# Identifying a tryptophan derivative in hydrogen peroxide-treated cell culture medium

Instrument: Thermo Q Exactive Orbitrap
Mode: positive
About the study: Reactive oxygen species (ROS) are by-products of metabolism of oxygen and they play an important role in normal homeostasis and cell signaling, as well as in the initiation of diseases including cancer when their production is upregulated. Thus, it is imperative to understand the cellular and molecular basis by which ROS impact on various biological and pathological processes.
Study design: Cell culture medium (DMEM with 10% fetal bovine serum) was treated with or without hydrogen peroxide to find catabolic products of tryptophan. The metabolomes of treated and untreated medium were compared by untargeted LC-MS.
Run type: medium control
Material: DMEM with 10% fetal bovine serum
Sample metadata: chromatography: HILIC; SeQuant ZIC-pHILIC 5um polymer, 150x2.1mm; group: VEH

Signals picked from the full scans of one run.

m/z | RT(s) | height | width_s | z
200.1277 | 203 | 5.6e4 | 12 | -
238.0347 | 203 | 5.5e4 | 11 | -
187.0960 | 203 | 5.3e4 | 21 | -
383.7330 | 203 | 5.0e4 | 9 | -
137.0959 | 203 | 4.9e4 | 24 | -
83.0492 | 203 | 4.9e4 | 8 | -
119.0856 | 203 | 4.7e4 | 8 | -
227.1383 | 203 | 4.7e4 | 24 | -
212.1275 | 203 | 4.2e4 | 8 | -
179.1176 | 203 | 4.1e4 | 11 | -
198.1118 | 203 | 4.0e4 | 22 | -
131.0702 | 203 | 3.9e4 | 28 | -
157.0857 | 203 | 3.8e4 | 34 | -
364.2679 | 203 | 3.7e4 | 40 | -
216.1223 | 203 | 3.6e4 | 24 | -
109.0651 | 203 | 3.6e4 | 16 | -
296.1694 | 205 | 3.5e5 | 18 | -
364.1951 | 205 | 2.8e5 | 6 | -
187.1437 | 205 | 2.4e5 | 16 | -
204.1223 | 205 | 2.0e5 | 12 | -
196.0962 | 205 | 1.8e5 | 13 | -
369.1508 | 205 | 1.3e5 | 5 | -
107.0494 | 205 | 8.6e4 | 13 | -
194.0841 | 205 | 7.6e4 | 41 | -
161.0740 | 205 | 6.2e4 | 10 | -
241.1037 | 205 | 5.5e4 | 18 | -
184.1327 | 205 | 5.3e4 | 19 | -
228.1226 | 205 | 4.8e4 | 16 | -
159.1569 | 207 | 5.0e4 | 148 | -
212.0196 | 208 | 7.2e4 | 9 | -
201.1594 | 208 | 4.0e4 | 16 | -
195.2698 | 209 | 1.5e5 | 9 | -
194.9733 | 209 | 1.4e5 | 12 | -
212.0378 | 209 | 1.1e5 | 16 | -
300.9911 | 209 | 1.1e5 | 20 | -
191.0911 | 209 | 7.4e4 | 22 | -
285.1323 | 209 | 4.6e4 | 18 | -
113.1075 | 209 | 4.0e4 | 76 | -
272.1119 | 209 | 4.0e4 | 17 | -
331.9553 | 209 | 3.9e4 | 24 | -
160.1329 | 209 | 3.9e4 | 9 | -
84.0449 | 209 | 3.5e4 | 6 | -
216.1338 | 209 | 3.4e4 | 17 | -
181.0644 | 209 | 3.4e4 | 9 | -
74.0854 | 209 | 3.0e4 | 31 | -
100.0397 | 209 | 2.7e4 | 13 | -
250.0501 | 210 | 2.1e5 | 29 | -
192.1226 | 210 | 1.4e5 | 23 | -
354.1436 | 210 | 7.8e4 | 19 | -
307.1141 | 210 | 7.0e4 | 13 | -
218.1074 | 210 | 4.1e4 | 17 | -
150.0547 | 210 | 3.9e4 | 10 | -
129.1021 | 210 | 3.6e4 | 42 | -
150.1122 | 210 | 3.5e4 | 25 | -
226.1276 | 210 | 3.3e4 | 14 | -
216.0796 | 210 | 3.0e4 | 9 | -
238.1641 | 212 | 1.7e5 | 20 | -
123.0404 | 212 | 1.5e5 | 49 | -
207.1223 | 212 | 8.6e4 | 35 | -
147.1126 | 212 | 7.1e4 | 17 | -
332.9457 | 212 | 5.5e4 | 25 | -
174.0910 | 212 | 4.0e4 | 13 | -
292.1070 | 212 | 3.8e4 | 14 | -
166.9798 | 212 | 3.6e4 | 33 | -
202.1219 | 212 | 2.7e4 | 14 | -
191.1386 | 213 | 9.7e4 | 17 | -
224.1486 | 213 | 8.4e4 | 42 | -
203.2229 | 213 | 5.7e4 | 24 | -
138.0911 | 213 | 5.4e4 | 14 | -
170.0920 | 213 | 3.7e4 | 39 | -
219.1331 | 213 | 3.6e4 | 14 | -
148.0965 | 213 | 3.2e4 | 24 | -
137.9836 | 213 | 3.1e4 | 35 | -
76.0763 | 213 | 3.0e4 | 32 | -
211.1802 | 213 | 2.9e4 | 14 | -
316.2834 | 213 | 2.6e4 | 10 | -
186.1120 | 214 | 1.4e5 | 32 | -
190.0495 | 214 | 9.5e4 | 17 | -
136.0756 | 214 | 6.6e4 | 26 | -
144.9274 | 214 | 6.4e4 | 63 | -
213.0727 | 214 | 5.8e4 | 22 | -
215.9774 | 214 | 5.2e4 | 10 | -
164.9811 | 214 | 4.5e4 | 29 | -
116.0530 | 214 | 4.2e4 | 52 | -
146.0598 | 214 | 4.0e4 | 10 | -
466.2270 | 214 | 3.9e4 | 95 | -
402.1760 | 214 | 3.6e4 | 19 | -
213.0910 | 214 | 3.5e4 | 26 | -
115.0868 | 214 | 3.5e4 | 20 | -
202.1066 | 214 | 3.3e4 | 19 | -
135.1014 | 216 | 1.2e5 | 15 | -
330.9475 | 216 | 1.1e5 | 42 | -
152.1278 | 216 | 9.8e4 | 14 | -
214.0983 | 216 | 6.2e4 | 36 | -
177.0543 | 216 | 3.2e4 | 24 | -
194.3692 | 216 | 3.1e4 | 9 | -
209.0680 | 216 | 3.1e4 | 22 | -
215.1566 | 216 | 2.9e4 | 18 | -
251.0537 | 216 | 2.6e4 | 12 | -
215.0697 | 217 | 1.3e5 | 14 | -
